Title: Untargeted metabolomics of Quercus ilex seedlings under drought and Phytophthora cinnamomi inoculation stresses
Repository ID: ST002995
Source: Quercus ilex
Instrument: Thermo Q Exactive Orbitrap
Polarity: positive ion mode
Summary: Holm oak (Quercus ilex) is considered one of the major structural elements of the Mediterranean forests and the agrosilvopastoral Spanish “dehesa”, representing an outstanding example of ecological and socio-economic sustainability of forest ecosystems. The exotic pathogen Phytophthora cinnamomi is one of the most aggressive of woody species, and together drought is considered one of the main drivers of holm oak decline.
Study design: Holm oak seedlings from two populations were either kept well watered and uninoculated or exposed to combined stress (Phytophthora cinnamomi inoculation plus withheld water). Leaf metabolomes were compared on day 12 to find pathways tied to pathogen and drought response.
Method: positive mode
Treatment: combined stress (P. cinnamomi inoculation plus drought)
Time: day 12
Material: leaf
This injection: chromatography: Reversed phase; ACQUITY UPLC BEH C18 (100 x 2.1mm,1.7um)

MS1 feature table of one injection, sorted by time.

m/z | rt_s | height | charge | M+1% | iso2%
254.2110 | 404 | 7.3e6 | 1 | 17 | -
228.1267 | 404 | 6.3e6 | - | - | -
543.2403 | 404 | 6.2e6 | 1 | 27 | -
147.1165 | 404 | 6.0e6 | 1 | 12 | -
122.0724 | 404 | 5.1e6 | - | - | -
105.0696 | 404 | 4.6e6 | - | - | -
399.2370 | 404 | 4.4e6 | 1 | 26 | -
325.1318 | 404 | 3.6e6 | - | - | -
237.1844 | 404 | 3.4e6 | - | - | -
421.2189 | 404 | 3.3e6 | - | - | -
123.0801 | 404 | 3.2e6 | - | - | -
340.0962 | 404 | 3.2e6 | - | - | -
117.0696 | 404 | 3.0e6 | - | - | -
577.2246 | 404 | 2.9e6 | - | - | -
277.1280 | 404 | 2.3e6 | - | - | -
109.0645 | 404 | 2.2e6 | - | - | -
107.0489 | 404 | 2.1e6 | - | - | -
311.0782 | 404 | 2.0e6 | - | - | -
308.0700 | 404 | 1.8e6 | - | - | -
523.1779 | 404 | 1.7e6 | - | - | -
354.1505 | 404 | 1.6e6 | - | - | -
309.1542 | 404 | 1.3e6 | - | - | -
317.0722 | 404 | 1.2e6 | - | - | -
223.1690 | 404 | 1.2e6 | - | - | -
326.1169 | 404 | 1.2e6 | - | - | -
165.1271 | 405 | 6.9e6 | - | - | -
237.1480 | 405 | 3.3e6 | - | - | -
473.2349 | 405 | 2.3e6 | - | - | -
501.2298 | 405 | 2.0e6 | - | - | -
609.2512 | 405 | 1.9e6 | - | - | -
200.1641 | 405 | 1.4e6 | - | - | -
537.1933 | 405 | 1.3e6 | - | - | -
254.1723 | 405 | 1.1e6 | - | - | -
489.2300 | 405 | 9.8e5 | - | - | -
553.1881 | 406 | 5.1e6 | - | - | -
203.1792 | 406 | 4.2e6 | 1 | 13 | -
423.2346 | 406 | 4.1e6 | 1 | 21 | -
391.1720 | 406 | 3.4e6 | - | - | -
547.3442 | 406 | 2.3e6 | 1 | 28 | -
189.1270 | 406 | 1.7e6 | - | - | -
573.2512 | 406 | 1.7e6 | 1 | 26 | -
505.2038 | 406 | 1.6e6 | - | - | -
221.1897 | 406 | 1.5e6 | - | - | -
270.2059 | 406 | 1.3e6 | - | - | -
418.2795 | 406 | 9.3e5 | - | - | -
575.2090 | 406 | 2.3e6 | 1 | 29 | -
273.0752 | 406 | 1.4e6 | - | - | -
491.1174 | 406 | 1.1e6 | - | - | -
485.2348 | 406 | 1.0e6 | - | - | -
229.1195 | 407 | 9.2e6 | - | - | -
151.1115 | 407 | 7.3e6 | 1 | 11 | -
835.3132 | 407 | 3.0e6 | 1 | 41 | -
547.2146 | 407 | 2.8e6 | - | - | -
227.1637 | 407 | 2.4e6 | - | - | -
464.3086 | 407 | 1.7e6 | - | - | -
341.1377 | 407 | 1.6e6 | - | - | -
125.0959 | 407 | 1.5e6 | - | - | -
442.3268 | 407 | 1.3e6 | - | - | -
555.2766 | 407 | 1.3e6 | - | - | -
229.1795 | 407 | 1.2e6 | - | - | -
677.2404 | 407 | 1.2e6 | - | - | -
153.0907 | 407 | 1.2e6 | - | - | -
236.1671 | 408 | 2.2e6 | - | - | -
529.2610 | 408 | 1.7e6 | - | - | -
397.1841 | 408 | 1.6e6 | 1 | 21 | -
529.2250 | 408 | 1.4e6 | - | - | -
461.1991 | 408 | 9.9e5 | - | - | -
256.2266 | 409 | 8.3e6 | 1 | 17 | -
421.3305 | 409 | 6.4e6 | - | - | -
480.2432 | 409 | 5.7e6 | 1 | 24 | -
443.3125 | 409 | 5.3e6 | - | - | -
251.0853 | 409 | 4.9e6 | 2 | 24 | -
295.1213 | 409 | 3.7e6 | - | - | -
507.1827 | 409 | 3.4e6 | 1 | 25 | -
158.1537 | 409 | 2.8e6 | - | - | -
151.1478 | 409 | 2.4e6 | - | - | -
315.0705 | 409 | 2.3e6 | - | - | -
249.1247 | 409 | 1.4e6 | - | - | -
327.1477 | 409 | 1.4e6 | - | - | -
165.1635 | 409 | 1.2e6 | - | - | -
502.2283 | 409 | 1.0e6 | - | - | -
525.2308 | 409 | 9.6e5 | - | - | -
545.2561 | 410 | 7.7e6 | 1 | 26 | -
523.2740 | 410 | 2.6e6 | 1 | 26 | -
334.2588 | 410 | 2.0e6 | - | - | -
540.3012 | 410 | 1.9e6 | - | - | -
689.4926 | 410 | 1.2e6 | - | - | -
505.2638 | 410 | 1.1e6 | - | - | -
335.1232 | 410 | 1.0e6 | - | - | -
361.2942 | 410 | 1.4e6 | - | - | -
486.8628 | 410 | 1.3e6 | 3 | 92 | -
307.2627 | 410 | 9.9e5 | - | - | -
377.1589 | 411 | 4.6e6 | 1 | 19 | -
325.1276 | 411 | 3.7e6 | - | - | -
595.1437 | 411 | 2.5e6 | 1 | 34 | -
481.3023 | 411 | 2.0e6 | 1 | 32 | 16
505.2047 | 411 | 1.8e6 | - | - | -
475.8711 | 411 | 1.6e6 | 2 | 71 | -
523.2166 | 411 | 1.5e6 | - | - | -
479.7987 | 411 | 1.5e6 | 2 | 90 | -
